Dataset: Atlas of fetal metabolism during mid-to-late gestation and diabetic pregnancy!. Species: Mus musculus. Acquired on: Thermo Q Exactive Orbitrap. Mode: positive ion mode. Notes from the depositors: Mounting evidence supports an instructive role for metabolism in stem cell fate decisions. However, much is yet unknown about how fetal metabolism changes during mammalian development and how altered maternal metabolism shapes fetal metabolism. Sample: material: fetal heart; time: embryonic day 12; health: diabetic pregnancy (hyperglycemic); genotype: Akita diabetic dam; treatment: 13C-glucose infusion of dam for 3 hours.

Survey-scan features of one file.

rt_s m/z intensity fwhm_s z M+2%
1375 216.1953 2.4e4 20 - -
1375 261.1587 2.3e4 20 - -
1375 434.8805 2.3e4 13 - -
1375 231.1157 2.3e4 179 - -
1375 296.0504 2.3e4 47 - -
1375 198.1850 2.1e4 20 - -
1375 174.1485 1.8e4 23 - -
1375 240.1953 1.8e4 17 - -
1375 243.1369 1.7e4 26 - -
1375 374.9021 1.7e4 26 - -
1375 162.1121 1.7e4 30 - -
1375 227.1998 1.6e4 23 - -
1375 166.0859 1.6e4 26 - -
1375 310.2000 1.6e4 23 - -
1375 336.1794 1.6e4 23 - -
1375 226.1792 1.6e4 23 - -
1375 262.2370 1.6e4 17 - -
1375 91.0540 1.4e4 20 - -
1375 213.1842 1.4e4 30 - -
1375 450.0093 1.4e4 33 - -
1375 354.0344 1.3e4 26 - -
1375 193.1582 1.3e4 20 - -
1375 242.2106 1.2e4 30 - -
1375 201.1846 1.2e4 17 - -
1375 545.9969 1.2e4 23 - -
1375 236.1636 1.2e4 13 - -
1375 241.2156 1.2e4 13 - -
1375 346.3303 1.2e4 14 - -
1375 284.1959 1.2e4 33 - -
1375 253.1901 1.1e4 13 - -
1375 287.2208 1.1e4 30 - -
1375 223.1684 1.0e4 26 - -
1375 204.1591 1.0e4 33 - -
1375 170.1535 9.8e3 27 - -
1375 192.1379 9.0e3 23 - -
1375 209.1896 8.9e3 17 - -
1375 188.1641 8.7e3 30 - -
1375 147.0800 8.6e3 17 - -
1375 221.0167 7.8e3 183 - -
1378 237.1954 2.4e5 23 1 -
1378 256.2626 1.2e5 17 1 -
1378 249.1953 1.1e5 20 1 -
1378 250.1794 9.1e4 20 1 -
1378 158.1536 7.2e4 23 - -
1378 112.0870 6.6e4 70 - -
1378 236.0726 6.0e4 30 - -
1378 212.0131 5.8e4 54 - -
1378 200.1640 5.0e4 26 - -
1378 220.1689 4.7e4 20 - -
1378 200.2005 4.5e4 16 - -
1378 405.1981 4.3e4 26 - -
1378 172.1691 4.2e4 23 - -
1378 355.3669 3.3e4 17 - -
1378 210.1850 2.9e4 20 - -
1378 214.2160 2.4e4 13 - -
1378 212.1148 2.3e4 27 - -
1378 242.2467 2.3e4 17 - -
1378 616.1745 2.1e4 33 1 -
1378 251.1746 2.0e4 16 - -
1378 219.0982 2.0e4 20 - -
1378 310.3092 1.8e4 13 - -
1378 225.1952 1.8e4 20 - -
1378 241.0850 1.8e4 20 - -
1378 194.1535 1.7e4 23 - -
1378 240.1701 1.7e4 26 - -
1378 335.1563 1.7e4 33 - -
1378 144.1380 1.6e4 30 - -
1378 165.1019 1.4e4 20 - -
1378 208.1690 1.4e4 13 - -
1378 156.1380 1.3e4 23 - -
1378 234.1848 1.3e4 20 - -
1378 223.1799 1.2e4 13 - -
1378 297.2891 1.0e4 17 - -
1378 263.2110 9.6e3 13 - -
1378 366.2089 9.6e3 20 - -
1382 181.1330 6.5e4 20 - -
1382 151.0862 3.5e4 27 - -
1382 190.9568 3.2e4 20 - -
1382 212.0639 3.1e4 20 - -
1382 188.9572 2.9e4 27 - -
1382 284.2937 2.6e4 23 - -
1382 433.3555 1.7e4 17 - -
1382 230.1169 1.5e4 30 - -
1382 226.1216 1.5e4 13 - -
1382 154.1222 1.4e4 27 - -
1382 162.0910 1.4e4 17 - -
1385 220.1325 1.1e5 24 1 -
1385 202.1222 9.4e4 17 - -
1385 169.1331 7.8e4 30 - -
1385 181.1694 2.0e4 17 - -
1385 195.1851 1.9e4 13 - -
1385 212.0748 1.2e4 101 - -
1385 136.1117 9.4e3 39 - -
1385 261.1950 8.6e3 13 - -
1388 274.2730 2.0e5 17 1 -
1388 158.0961 2.6e4 24 - -
1388 226.1585 2.1e4 17 - -
1388 313.3200 9.9e3 21 - -
1388 250.1905 7.5e3 24 - -
1388 285.2889 6.9e3 17 - -
1388 175.1185 5.4e3 17 - -
1391 246.2419 2.3e5 17 1 -
1391 218.2107 7.3e4 21 1 -
1391 138.0658 1.7e4 49 - -
1391 144.0804 1.7e4 21 - -
1391 195.1126 1.4e4 31 - -
1391 147.1124 6.0e3 75 - -
1391 171.0875 5.5e3 18 - -
1395 122.0599 4.8e4 27 - -
1395 184.1691 2.0e4 34 - -
1395 230.9158 1.0e4 86 - -
1395 198.0547 9.4e3 14 - -
1395 164.9702 8.3e3 118 - -
1395 194.1284 5.2e3 100 - -
1395 224.9073 5.0e3 105 - -
1399 147.0548 6.0e3 21 - -
1399 180.0803 5.6e3 14 - -
1399 137.0245 4.2e3 62 - -
1399 128.0704 3.9e3 72 - -
1402 85.0512 4.2e3 43 - -
1409 208.9340 1.9e4 160 - -
1409 298.3456 6.0e3 58 - -
1409 157.1332 3.9e3 109 - -
1413 202.9630 1.0e4 140 - -
1413 210.9296 8.6e3 108 - -
1413 151.0321 6.7e3 22 - -
1413 147.0760 5.9e3 105 - -
1413 196.9945 4.9e3 87 - -
1420 180.9811 1.6e4 150 - -
1420 373.0233 5.8e3 165 - -
1420 371.3138 3.6e3 40 - -
1424 193.0014 9.1e4 158 - -
1424 178.9857 4.1e4 164 - -
1424 200.9676 2.5e4 168 - -
1424 242.2832 2.5e4 54 1 -
1424 186.9520 1.6e4 157 - -
1424 207.0170 1.3e4 158 - -
1424 169.0014 1.1e4 157 - -
1424 270.3142 7.5e3 50 - -
1424 216.9786 7.2e3 196 - -
1424 171.1060 4.6e3 40 - -
1427 210.0278 1.4e4 150 - -
1427 219.1485 8.2e3 61 - -
1427 188.9476 6.4e3 140 - -
1427 209.0122 5.5e3 105 - -
1427 170.9969 5.1e3 80 - -
1427 116.1070 3.7e3 108 - -
1431 198.0077 6.3e3 116 - -
1431 224.0906 4.5e3 178 - -
1435 194.9968 3.7e4 168 - -
1435 214.2521 2.0e4 65 - -
1435 181.9965 7.6e3 150 - -
1435 322.9087 4.3e3 80 - -
1435 139.9875 3.8e3 51 - -
1435 141.0654 3.7e3 29 - -
1435 240.1348 3.6e3 43 - -
1435 222.9493 3.2e3 22 - -
1438 215.1382 3.8e3 54 - -
1442 194.0047 6.1e3 137 - -
1442 297.2889 3.2e3 14 - -
1446 196.0123 1.3e4 171 - -
1446 212.0242 6.0e3 189 - -
1446 366.0725 5.8e3 137 - -
1449 214.9829 2.0e4 175 - -
1449 244.2624 5.5e3 36 - -
1449 181.0140 4.9e3 94 - -
1449 393.2842 3.6e3 54 - -
1453 322.0353 5.1e3 112 - -
1453 183.0171 4.2e3 76 - -
1453 536.1632 4.1e3 90 - -
1453 361.1741 3.6e3 43 - -
1453 380.3353 3.6e3 25 - -
1457 230.1298 4.4e3 25 - -
1457 199.1322 3.6e3 40 - -
1460 596.2888 3.6e3 25 - -
1460 164.1066 3.3e3 36 - -
1464 215.1569 3.8e3 87 - -
1464 136.1118 3.6e3 29 - -
1467 212.1151 1.1e4 58 - -
1467 526.4292 3.9e3 58 - -
1467 170.0808 3.2e3 43 - -
1471 212.0799 9.4e3 119 - -
1471 178.1221 3.9e3 65 - -
1475 394.0438 3.8e3 22 - -
1478 159.1487 6.9e3 224 - -
1478 371.3140 4.0e3 25 - -
1478 164.0664 3.8e3 25 - -
1478 280.1531 3.7e3 36 - -
1478 196.1326 3.4e3 32 - -
1482 171.1199 7.0e3 76 - -
1482 251.1266 4.0e3 126 - -
1485 232.1899 4.1e3 54 - -
1485 258.2781 4.0e3 33 - -
1489 333.1878 3.6e3 61 - -
1493 347.1948 4.1e3 61 - -
1493 138.0546 4.0e3 36 - -
1493 215.1381 3.9e3 18 - -
1500 212.0903 4.6e4 18 - -
1500 212.0765 6.3e3 36 - -
1500 244.9319 3.9e3 108 - -
1503 195.1373 4.4e3 68 - -
1503 137.0246 4.4e3 78 - -
1503 138.0910 4.2e3 122 - -
1507 171.1036 5.8e3 147 - -
1507 239.1280 5.7e3 189 - -
1507 229.1260 5.3e3 237 - -
1507 324.1427 4.4e3 50 - -
1507 136.1118 4.4e3 43 - -
1507 596.2887 4.2e3 25 - -
1507 380.3351 4.1e3 36 - -
1507 201.1479 4.1e3 115 - -
1507 209.0594 3.4e3 21 - -
1510 212.1297 3.3e4 25 - -
1510 316.0676 5.1e3 209 - -
1510 129.0656 3.9e3 57 - -
1510 344.2259 3.9e3 28 - -
1514 170.0808 4.0e3 60 - -
1514 322.9086 3.9e3 28 - -
1514 242.1382 3.9e3 43 - -
1514 229.1793 3.6e3 43 - -
1518 212.1756 3.1e4 29 - -
1518 171.1713 9.2e3 117 - -
1518 223.1682 4.6e3 115 - -
1518 323.1686 4.6e3 258 - -
1518 241.1788 4.5e3 107 - -
1521 230.2470 5.3e4 43 1 -
1521 409.2428 4.4e3 75 - -
1521 245.2099 4.2e3 94 - -
1521 140.0702 4.1e3 57 - -
1521 184.9195 4.0e3 18 - -
1521 190.1158 3.9e3 75 - -
1525 241.1437 4.7e3 68 - -
1525 143.0699 3.8e3 50 - -
1528 212.0110 2.8e4 25 - -
1528 171.1043 6.6e3 174 - -
1528 193.1581 4.4e3 43 - -
1528 421.3203 4.2e3 57 - -
1532 147.1123 4.8e3 96 - -
1532 408.3669 4.4e3 50 - -
1535 304.2986 1.5e4 53 - -
1535 171.1199 8.6e3 88 - -
1535 309.1796 4.2e3 32 - -
1539 341.2167 6.1e3 145 - -
1539 416.0263 6.0e3 251 - -
1539 366.2091 5.0e3 234 - -
1539 242.2830 4.4e3 74 - -
1539 231.1582 4.4e3 139 - -
1539 89.0712 4.3e3 43 - -
1542 194.1534 1.1e4 46 - -
1542 171.1053 6.4e3 175 - -
1542 230.1298 4.6e3 28 - -
1542 294.1321 4.3e3 125 - -
1542 232.1899 4.3e3 49 - -
1546 212.0503 7.5e3 32 - -
1546 201.1479 4.0e3 21 - -
1546 139.0862 3.7e3 25 - -
1549 212.0635 2.7e4 25 - -
1549 171.1209 8.3e3 21 - -
1549 254.1489 5.0e3 149 - -
1549 116.1070 4.6e3 32 - -
1549 319.1651 4.4e3 125 - -
1549 421.1989 4.4e3 21 - -
1549 322.0355 3.9e3 38 - -
1549 202.1223 3.7e3 32 - -
1553 202.2159 2.3e4 42 - -
1553 243.1944 4.7e3 189 - -
1553 223.1681 4.3e3 21 - -
1553 241.2155 4.1e3 52 - -
1556 212.1779 2.8e4 32 - -
1556 155.0810 3.9e3 63 - -
1556 192.1379 3.9e3 53 - -
1556 211.0960 3.8e3 67 - -
1560 228.2677 8.3e3 78 - -
1560 212.0743 7.4e3 57 - -
1560 141.0654 4.5e3 121 - -
1560 245.2100 4.4e3 25 - -
1560 103.0867 4.3e3 42 - -
1560 157.1332 4.2e3 21 - -
1560 324.1428 4.1e3 49 - -
1560 226.1589 3.7e3 32 - -
1563 490.9783 6.4e3 42 - -
1563 150.0262 4.8e3 42 - -
1563 452.3927 4.8e3 60 - -
1563 240.1220 3.6e3 31 - -
1571 199.0962 4.2e3 150 - -
1571 327.1690 3.7e3 24 - -
1574 215.1382 4.4e3 52 - -
1577 234.1694 4.0e3 24 - -
1581 171.1197 7.4e3 31 - -
1584 536.1632 5.0e3 109 - -
1584 213.1950 4.4e3 45 - -
1584 122.0963 4.0e3 58 - -
1588 319.1650 4.1e3 17 - -
1588 196.1327 4.1e3 21 - -
1588 134.0806 3.7e3 24 - -
1595 79.0295 3.9e3 28 - -
1598 212.1781 2.5e4 52 - -
1598 241.1437 4.3e3 76 - -
1598 195.1374 4.2e3 35 - -
1598 456.0184 4.1e3 42 - -
1598 238.1990 3.9e3 14 - -
1602 200.2365 8.0e3 122 - -
1602 174.1848 4.4e3 28 - -
1602 251.1265 4.4e3 73 - -
1602 123.1167 4.3e3 20 - -
1605 194.1284 4.7e3 160 - -
1605 195.1126 4.1e3 45 - -
1605 143.0699 3.8e3 17 - -
1609 158.1899 3.6e4 72 - -
1609 212.0743 1.1e4 34 - -
1609 214.2160 7.2e3 48 - -
1609 294.1321 5.7e3 69 - -
1609 138.0545 4.0e3 52 - -
1612 186.2211 4.1e4 197 1 -
1612 212.1177 9.1e3 48 - -
1612 171.1198 8.4e3 38 - -
1612 209.1527 4.6e3 45 - -
1612 215.1568 4.5e3 104 - -
1612 157.1332 4.4e3 21 - -
1612 137.0246 4.4e3 35 - -
1612 136.1118 4.3e3 38 - -
1612 226.1586 4.0e3 31 - -
1612 147.1124 4.0e3 41 - -
1612 224.1276 3.9e3 62 - -
1616 212.1141 1.3e4 21 - -
1616 171.1062 5.8e3 38 - -
1616 234.0641 5.4e3 166 - -
1616 240.1350 4.3e3 52 - -
1619 268.1532 5.0e3 55 - -
1619 190.1159 4.1e3 62 - -
1623 199.0961 4.7e3 42 - -
1623 364.3405 3.8e3 55 - -
1623 371.3139 3.7e3 48 - -
1626 240.1221 3.8e3 24 - -
1629 212.0629 3.2e4 45 - -
1629 402.2478 4.0e3 34 - -
1629 331.1721 4.0e3 38 - -
1633 161.1167 3.9e3 86 - -
1640 135.0801 3.8e3 28 - -
1643 234.9172 4.1e3 21 - -
1647 252.2058 4.7e3 34 - -
1647 129.0907 4.1e3 35 - -
1650 155.0811 4.0e3 28 - -
1650 118.0904 3.8e3 24 - -
1653 225.1838 5.0e3 258 - -
1653 421.1982 4.2e3 18 - -
1653 333.1880 3.9e3 28 - -
1660 212.1749 3.1e4 17 - -
1660 150.0262 4.5e3 55 - -
1660 234.1695 4.3e3 31 - -
1660 166.0494 3.9e3 17 - -
1667 234.1151 5.3e3 76 - -
1667 104.0823 4.7e3 59 - -
